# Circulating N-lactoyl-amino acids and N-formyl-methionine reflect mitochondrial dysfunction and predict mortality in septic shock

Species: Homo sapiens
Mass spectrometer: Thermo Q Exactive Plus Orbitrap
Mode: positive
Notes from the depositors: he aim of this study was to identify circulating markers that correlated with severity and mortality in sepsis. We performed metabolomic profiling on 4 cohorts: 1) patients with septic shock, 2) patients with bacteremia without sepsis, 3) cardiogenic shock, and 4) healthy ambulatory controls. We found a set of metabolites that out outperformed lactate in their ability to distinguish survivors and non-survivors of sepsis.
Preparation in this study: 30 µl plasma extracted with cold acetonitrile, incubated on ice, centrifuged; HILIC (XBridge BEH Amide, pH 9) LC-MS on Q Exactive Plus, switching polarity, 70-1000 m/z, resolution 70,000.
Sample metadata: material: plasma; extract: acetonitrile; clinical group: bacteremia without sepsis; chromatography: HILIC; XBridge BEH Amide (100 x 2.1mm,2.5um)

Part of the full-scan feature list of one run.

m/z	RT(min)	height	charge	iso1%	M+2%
116.107	1.40	5.1e5	-	-	-
75.055	1.40	2.4e5	-	-	-
81.053	1.40	1.1e5	-	-	-
90.091	1.43	7.5e5	-	-	-
72.081	1.43	5.1e5	-	-	-
118.086	1.43	4.1e5	-	-	-
168.066	1.45	1.2e6	-	-	-
230.085	1.45	1.2e6	-	-	-
254.009	1.45	9.5e5	-	-	-
185.115	1.45	6.5e5	-	-	-
284.116	1.45	5.6e5	-	-	-
166.086	1.45	5.5e5	-	-	-
376.096	1.45	4.3e5	-	-	-
330.127	1.45	3.5e5	-	-	-
316.285	1.45	2.7e5	-	-	-
299.258	1.45	2.5e5	-	-	-
279.159	1.45	1.9e5	-	-	-
124.039	1.45	1.9e5	-	-	-
297.242	1.45	1.3e5	-	-	-
307.096	1.45	1.2e5	-	-	-
122.096	1.45	1.1e5	-	-	-
172.133	1.46	8.4e5	-	-	-
273.054	1.46	8.3e5	-	-	-
486.237	1.46	5.9e5	-	-	-
283.108	1.46	5.3e5	-	-	-
142.123	1.46	3.7e5	-	-	-
151.099	1.46	3.5e5	-	-	-
130.086	1.46	2.8e5	-	-	-
451.200	1.46	2.1e5	-	-	-
300.134	1.46	2.0e5	-	-	-
146.060	1.46	1.9e5	-	-	-
169.097	1.46	1.8e5	-	-	-
575.467	1.46	9.4e4	-	-	-
830.568	1.48	7.9e5	1	46	-
363.216	1.48	6.8e5	-	-	-
279.065	1.48	6.0e5	-	-	-
816.590	1.48	5.7e5	-	-	-
182.081	1.48	4.8e5	-	-	-
846.637	1.48	4.3e5	-	-	-
325.249	1.48	4.0e5	-	-	-
